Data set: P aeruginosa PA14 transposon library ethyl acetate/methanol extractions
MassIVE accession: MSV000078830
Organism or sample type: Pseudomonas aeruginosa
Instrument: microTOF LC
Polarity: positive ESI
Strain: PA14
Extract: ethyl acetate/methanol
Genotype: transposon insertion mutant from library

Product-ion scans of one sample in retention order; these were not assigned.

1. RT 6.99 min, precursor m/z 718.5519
(95.089,29) / (109.100,19) / (265.248,28) / (282.281,29) / (308.293,17) / (313.271,17)
(575.499,89) / (576.504,37) / (577.522,100) / (578.529,41)

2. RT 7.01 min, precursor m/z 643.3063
(250.181,100) / (272.248,45) / (273.206,57) / (289.204,48) / (319.119,64) / (345.156,69)
(389.189,81) / (413.264,83) / (415.275,55) / (510.195,62)

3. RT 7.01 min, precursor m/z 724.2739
(333.036,7) / (359.045,9) / (415.111,9) / (433.114,5) / (667.191,17) / (669.196,7)
(683.231,100) / (684.233,38) / (685.231,48) / (686.239,8)

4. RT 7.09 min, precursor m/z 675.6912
(191.173,8) / (209.186,9) / (254.251,9) / (286.188,12) / (303.308,17) / (304.304,15)
(321.315,25) / (322.324,15) / (338.341,100) / (339.345,15)

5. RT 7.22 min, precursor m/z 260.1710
(130.065,13) / (146.057,14) / (147.069,22) / (148.069,10) / (172.076,9) / (175.061,100)
(176.065,22) / (186.053,19) / (188.068,33) / (258.148,10)

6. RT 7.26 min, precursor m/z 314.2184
(132.035,32) / (147.059,32) / (162.060,30) / (175.066,100) / (184.103,33) / (186.057,53)
(188.071,77) / (190.090,34) / (212.065,37) / (216.090,42)

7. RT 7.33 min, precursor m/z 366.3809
(102.087,2) / (114.096,3) / (200.159,3) / (284.294,100) / (285.299,23) / (290.963,3)
(350.708,3)

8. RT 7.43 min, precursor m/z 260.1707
(133.055,7) / (146.061,22) / (147.068,32) / (175.062,100) / (176.070,15) / (179.111,7)
(186.055,35) / (188.072,26) / (189.080,13) / (258.143,7)

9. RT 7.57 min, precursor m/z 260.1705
(106.066,8) / (146.058,17) / (147.067,37) / (159.065,15) / (175.063,100) / (176.064,11)
(177.070,9) / (186.058,25) / (188.069,29) / (258.143,9)

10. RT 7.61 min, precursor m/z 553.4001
(111.039,11) / (172.110,7) / (261.162,7) / (264.199,9) / (266.161,8) / (313.180,100)
(383.874,13) / (460.280,7) / (550.625,23) / (551.643,16)

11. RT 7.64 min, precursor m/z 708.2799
(299.022,7) / (317.035,8) / (383.080,9) / (433.116,8) / (651.203,15) / (653.211,8)
(667.236,100) / (668.241,32) / (669.229,47) / (670.241,11)

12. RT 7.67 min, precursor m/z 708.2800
(299.026,17) / (333.056,9) / (383.084,10) / (433.123,16) / (611.188,9) / (651.208,33)
(667.237,100) / (668.242,38) / (669.232,34) / (670.235,13)

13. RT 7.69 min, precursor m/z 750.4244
(316.102,6) / (327.103,5) / (521.214,5) / (617.498,7) / (693.350,12) / (695.343,5)
(709.378,100) / (710.382,43) / (711.378,38) / (712.374,17)

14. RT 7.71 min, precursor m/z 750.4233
(112.110,3) / (648.244,4) / (693.347,9) / (694.352,4) / (695.340,9) / (709.382,100)
(710.386,34) / (711.384,38) / (712.388,14) / (713.365,3)

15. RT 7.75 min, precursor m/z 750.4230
(333.067,5) / (523.231,4) / (617.512,4) / (653.319,6) / (693.357,10) / (694.363,5)
(709.384,100) / (710.381,47) / (711.386,43) / (712.392,16)

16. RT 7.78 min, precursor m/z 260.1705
(119.071,8) / (146.061,16) / (147.066,42) / (162.055,8) / (175.064,100) / (176.063,17)
(176.224,8) / (186.055,23) / (188.083,7) / (258.150,17)

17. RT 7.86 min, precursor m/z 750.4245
(174.140,9) / (299.197,8) / (560.208,10) / (632.424,10) / (693.360,9) / (709.381,100)
(710.384,56) / (711.376,37) / (729.734,8) / (747.523,11)

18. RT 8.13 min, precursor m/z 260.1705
(146.060,23) / (147.068,16) / (159.069,10) / (175.064,100) / (176.066,12) / (177.079,8)
(186.052,11) / (188.073,21) / (202.084,6) / (258.146,13)

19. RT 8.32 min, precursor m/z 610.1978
(149.044,26) / (221.083,26) / (239.090,53) / (266.997,26) / (285.006,39) / (299.057,42)
(301.068,21) / (355.067,100) / (356.068,30) / (357.064,20)

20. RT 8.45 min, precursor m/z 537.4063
(90.976,100) / (191.084,94) / (274.048,85) / (284.206,71) / (370.211,74) / (373.012,85)
(389.149,71) / (499.405,59)

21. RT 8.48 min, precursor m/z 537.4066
(145.016,23) / (275.189,21) / (284.808,17) / (331.219,28) / (369.203,100) / (371.217,17)
(454.282,17) / (496.376,17)

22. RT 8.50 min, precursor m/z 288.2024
(157.052,18) / (174.052,24) / (175.061,73) / (184.075,20) / (186.056,81) / (187.056,31)
(188.071,62) / (201.074,26) / (202.083,31) / (286.178,100)

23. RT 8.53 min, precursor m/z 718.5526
(216.062,5) / (239.236,10) / (265.252,7) / (282.291,6) / (308.309,7) / (339.302,7)
(575.505,18) / (577.517,100) / (578.517,26) / (579.533,7)

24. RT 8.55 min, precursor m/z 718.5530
(121.100,8) / (149.128,6) / (239.249,14) / (265.250,9) / (282.284,9) / (340.283,7)
(575.504,19) / (577.516,100) / (578.517,31) / (579.534,8)

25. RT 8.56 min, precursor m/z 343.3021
(71.090,11) / (183.175,11) / (240.230,100) / (241.240,23)

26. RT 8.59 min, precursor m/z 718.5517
(97.101,15) / (240.242,12) / (266.256,13) / (282.280,19) / (308.298,16) / (339.291,17)
(575.503,25) / (576.511,12) / (577.514,100) / (578.523,27)

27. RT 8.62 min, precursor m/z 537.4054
(130.167,78) / (143.020,89) / (369.213,100) / (370.201,78) / (464.269,64)

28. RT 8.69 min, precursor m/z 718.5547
(85.064,6) / (85.105,9) / (121.103,6) / (135.114,6) / (239.239,12) / (282.278,14)
(575.512,19) / (576.494,9) / (577.518,100) / (578.516,26)

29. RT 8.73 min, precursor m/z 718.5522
(111.119,14) / (240.241,15) / (265.251,16) / (265.860,13) / (282.280,22) / (339.275,13)
(575.570,16) / (576.505,15) / (577.518,100) / (578.522,51)
